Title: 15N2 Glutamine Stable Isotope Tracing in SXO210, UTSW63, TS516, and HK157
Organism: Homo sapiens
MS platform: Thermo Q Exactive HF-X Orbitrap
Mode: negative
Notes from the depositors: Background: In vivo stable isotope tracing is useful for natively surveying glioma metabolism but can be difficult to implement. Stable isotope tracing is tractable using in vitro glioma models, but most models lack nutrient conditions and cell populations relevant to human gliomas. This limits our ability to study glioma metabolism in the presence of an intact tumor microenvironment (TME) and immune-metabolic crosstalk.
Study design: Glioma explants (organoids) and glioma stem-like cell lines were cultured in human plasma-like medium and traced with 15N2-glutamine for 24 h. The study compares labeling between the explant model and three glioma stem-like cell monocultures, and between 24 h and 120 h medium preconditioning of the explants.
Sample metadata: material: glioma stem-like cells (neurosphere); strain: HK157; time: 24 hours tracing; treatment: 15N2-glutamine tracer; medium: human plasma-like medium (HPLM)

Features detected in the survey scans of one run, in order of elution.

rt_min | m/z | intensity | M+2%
14.33 | 526.849 | 5.9e4 | -
14.33 | 96.977 | 3.7e4 | -
14.35 | 179.021 | 5.9e4 | -
14.37 | 156.991 | 6.1e5 | -
14.37 | 94.993 | 4.7e5 | -
14.37 | 408.900 | 1.8e5 | -
14.37 | 448.872 | 5.0e4 | -
14.37 | 119.011 | 4.1e4 | -
14.39 | 438.900 | 7.8e4 | -
14.39 | 194.910 | 4.5e4 | -
14.39 | 214.927 | 3.6e4 | -
14.41 | 454.874 | 5.4e4 | -
14.41 | 332.951 | 4.8e4 | -
14.41 | 339.928 | 3.8e4 | -
14.43 | 136.015 | 5.7e5 | -
14.43 | 119.037 | 3.9e4 | -
14.43 | 352.884 | 3.7e4 | -
14.44 | 119.011 | 4.8e4 | -
14.46 | 99.006 | 4.7e5 | -
14.46 | 274.948 | 6.7e4 | -
14.46 | 313.931 | 5.0e4 | -
14.48 | 329.925 | 1.7e5 | -
14.48 | 196.970 | 1.2e5 | -
14.48 | 151.061 | 7.7e4 | -
14.48 | 162.983 | 4.1e4 | -
14.50 | 156.991 | 6.7e5 | -
14.50 | 76.970 | 8.0e4 | -
14.50 | 101.062 | 6.7e4 | -
14.50 | 120.972 | 6.6e4 | -
14.50 | 251.947 | 6.0e4 | -
14.59 | 168.947 | 2.9e5 | -
14.61 | 92.012 | 6.5e5 | -
14.61 | 168.984 | 2.3e5 | -
14.69 | 385.115 | 6.2e5 | -
14.71 | 384.932 | 1.2e5 | -
14.73 | 224.834 | 1.2e5 | -
14.75 | 73.017 | 5.8e4 | -
14.75 | 77.583 | 4.4e4 | -
14.77 | 384.986 | 7.9e5 | -
14.77 | 165.986 | 6.8e5 | -
14.77 | 196.984 | 4.1e5 | -
14.77 | 384.927 | 2.1e5 | -
14.77 | 224.032 | 1.5e5 | -
14.77 | 362.970 | 1.3e5 | -
14.77 | 80.917 | 9.9e4 | -
14.77 | 300.891 | 6.6e4 | -
14.77 | 169.566 | 4.4e4 | -
14.77 | 77.628 | 4.0e4 | -
14.77 | 168.687 | 3.7e4 | -
14.79 | 385.011 | 2.0e5 | -
14.79 | 402.085 | 1.1e5 | -
14.79 | 270.078 | 9.3e4 | -
14.79 | 75.962 | 8.3e4 | -
14.79 | 164.061 | 8.0e4 | -
14.79 | 384.692 | 6.9e4 | -
14.79 | 167.020 | 5.8e4 | -
14.79 | 84.009 | 4.0e4 | -
14.79 | 221.049 | 3.6e4 | -
14.81 | 196.059 | 4.3e5 | -
14.81 | 240.059 | 3.8e5 | -
14.81 | 76.988 | 3.5e5 | -
14.81 | 386.978 | 3.1e5 | -
14.81 | 165.041 | 2.8e5 | -
14.81 | 91.022 | 2.1e5 | -
14.81 | 224.836 | 2.0e5 | -
14.81 | 384.995 | 1.8e5 | -
14.81 | 313.079 | 1.8e5 | -
14.81 | 246.981 | 1.5e5 | -
14.81 | 384.999 | 1.4e5 | -
14.81 | 400.967 | 1.1e5 | -
14.81 | 334.975 | 7.2e4 | -
14.83 | 224.028 | 3.3e5 | -
14.83 | 237.081 | 2.1e5 | -
14.83 | 225.025 | 2.0e5 | -
14.83 | 297.047 | 9.2e4 | -
14.83 | 385.834 | 7.9e4 | -
14.83 | 149.010 | 7.5e4 | -
14.83 | 78.919 | 5.6e4 | -
14.83 | 346.975 | 5.4e4 | -
14.85 | 94.981 | 4.3e5 | -
14.93 | 168.909 | 4.0e4 | -
14.95 | 94.981 | 8.0e5 | -
14.99 | 73.017 | 3.9e4 | -
15.01 | 385.015 | 2.4e5 | -
15.03 | 384.983 | 8.3e5 | -
15.03 | 101.061 | 6.1e5 | -
15.03 | 92.012 | 1.8e5 | -
15.03 | 270.078 | 7.7e4 | -
15.03 | 146.988 | 4.1e4 | -
15.03 | 300.892 | 3.7e4 | -
15.03 | 169.566 | 3.6e4 | -
15.12 | 168.950 | 6.3e5 | -
15.18 | 385.969 | 1.1e5 | -
15.22 | 384.940 | 9.2e4 | -
15.24 | 76.970 | 3.2e5 | -
15.28 | 334.975 | 3.6e4 | -
15.34 | 94.993 | 4.9e5 | -
15.36 | 169.006 | 8.1e4 | -
15.38 | 168.998 | 2.2e5 | -
15.39 | 384.828 | 6.9e5 | -
15.39 | 212.075 | 4.9e4 | -
15.39 | 89.044 | 4.1e4 | -
15.41 | 239.060 | 7.7e5 | -
15.41 | 96.244 | 3.5e5 | -
15.41 | 165.986 | 2.7e5 | -
15.41 | 224.835 | 2.0e5 | -
15.41 | 196.984 | 1.5e5 | -
15.41 | 165.019 | 1.2e5 | -
15.41 | 246.981 | 9.9e4 | -
15.41 | 240.060 | 7.9e4 | -
15.41 | 338.988 | 6.4e4 | -
15.41 | 176.984 | 6.0e4 | -
15.41 | 77.572 | 4.4e4 | -
15.43 | 223.029 | 6.9e5 | -
15.43 | 96.245 | 1.8e5 | -
15.43 | 167.020 | 1.4e5 | -
15.43 | 92.012 | 8.5e4 | -
15.43 | 196.971 | 7.4e4 | -
15.43 | 212.021 | 6.5e4 | -
15.43 | 87.047 | 6.0e4 | -
15.43 | 155.005 | 5.7e4 | -
15.43 | 225.025 | 5.5e4 | -
15.43 | 143.108 | 5.4e4 | -
15.43 | 134.973 | 5.2e4 | -
15.43 | 168.687 | 5.2e4 | -
15.43 | 96.985 | 4.3e4 | -
15.43 | 114.980 | 3.7e4 | -
15.45 | 96.970 | 3.1e5 | -
15.45 | 135.945 | 2.6e5 | -
15.45 | 87.009 | 1.3e5 | -
15.45 | 224.833 | 1.1e5 | -
15.45 | 224.028 | 9.6e4 | -
15.45 | 134.036 | 8.3e4 | -
15.45 | 84.009 | 8.2e4 | -
15.45 | 113.024 | 7.6e4 | -
15.45 | 97.041 | 7.5e4 | -
15.45 | 88.040 | 7.2e4 | -
15.45 | 299.002 | 6.7e4 | -
15.45 | 300.892 | 6.5e4 | -
15.45 | 217.030 | 6.1e4 | -
15.45 | 125.036 | 5.6e4 | -
15.45 | 334.975 | 4.9e4 | -
15.45 | 284.268 | 4.7e4 | -
15.47 | 106.041 | 6.9e5 | -
15.47 | 109.041 | 2.5e5 | -
15.47 | 91.030 | 1.5e5 | -
15.47 | 88.004 | 1.3e5 | -
15.47 | 112.999 | 1.2e5 | -
15.47 | 114.020 | 9.4e4 | -
15.47 | 263.036 | 8.9e4 | -
15.47 | 96.009 | 8.4e4 | -
15.47 | 102.020 | 8.3e4 | -
15.47 | 108.020 | 7.5e4 | -
15.47 | 270.102 | 7.5e4 | -
15.47 | 111.020 | 7.4e4 | -
15.47 | 149.009 | 7.0e4 | -
15.47 | 220.887 | 5.3e4 | -
15.47 | 225.008 | 5.3e4 | -
15.47 | 212.979 | 4.7e4 | -
15.47 | 93.018 | 3.7e4 | -
15.47 | 143.071 | 3.5e4 | -
15.49 | 385.115 | 7.6e5 | -
15.49 | 83.025 | 7.1e5 | -
15.49 | 168.995 | 6.1e5 | -
15.49 | 384.990 | 5.7e5 | -
15.49 | 255.233 | 4.8e5 | -
15.49 | 115.076 | 3.0e5 | -
15.49 | 169.002 | 2.8e5 | -
15.49 | 182.964 | 2.4e5 | -
15.49 | 165.041 | 2.3e5 | -
15.49 | 242.985 | 1.9e5 | -
15.49 | 86.025 | 1.8e5 | -
15.49 | 116.960 | 1.6e5 | -
15.49 | 120.972 | 1.0e5 | -
15.49 | 241.039 | 9.4e4 | -
15.49 | 129.092 | 8.7e4 | -
15.49 | 184.961 | 8.6e4 | -
15.49 | 204.913 | 8.6e4 | -
15.49 | 132.057 | 8.5e4 | -
15.49 | 89.024 | 7.4e4 | -
15.49 | 116.035 | 6.6e4 | -
15.49 | 111.009 | 6.5e4 | -
15.49 | 146.988 | 6.1e4 | -
15.49 | 85.030 | 5.7e4 | -
15.49 | 129.056 | 5.6e4 | -
15.49 | 170.034 | 4.7e4 | -
15.49 | 99.009 | 4.6e4 | -
15.49 | 234.985 | 4.2e4 | -
15.51 | 126.017 | 6.8e5 | -
15.51 | 194.906 | 3.0e5 | -
15.51 | 191.020 | 2.9e5 | -
15.51 | 128.035 | 2.4e5 | -
15.51 | 168.997 | 2.3e5 | -
15.51 | 96.977 | 1.9e5 | -
15.51 | 91.022 | 1.5e5 | -
15.51 | 124.999 | 1.5e5 | -
15.51 | 256.992 | 1.4e5 | -
15.51 | 137.940 | 1.4e5 | -
15.51 | 74.025 | 8.9e4 | -
15.51 | 407.902 | 8.8e4 | -
15.51 | 82.030 | 8.4e4 | -
15.51 | 156.001 | 8.0e4 | -
15.51 | 99.020 | 7.7e4 | -
15.51 | 138.941 | 7.5e4 | -
15.51 | 122.968 | 7.2e4 | -
15.51 | 142.020 | 7.2e4 | -
15.51 | 131.090 | 6.1e4 | -
15.51 | 92.025 | 5.9e4 | -
15.51 | 232.937 | 5.4e4 | -
15.51 | 129.019 | 5.3e4 | -
15.51 | 75.009 | 5.0e4 | -
15.51 | 105.046 | 4.5e4 | -
15.51 | 118.041 | 4.2e4 | -
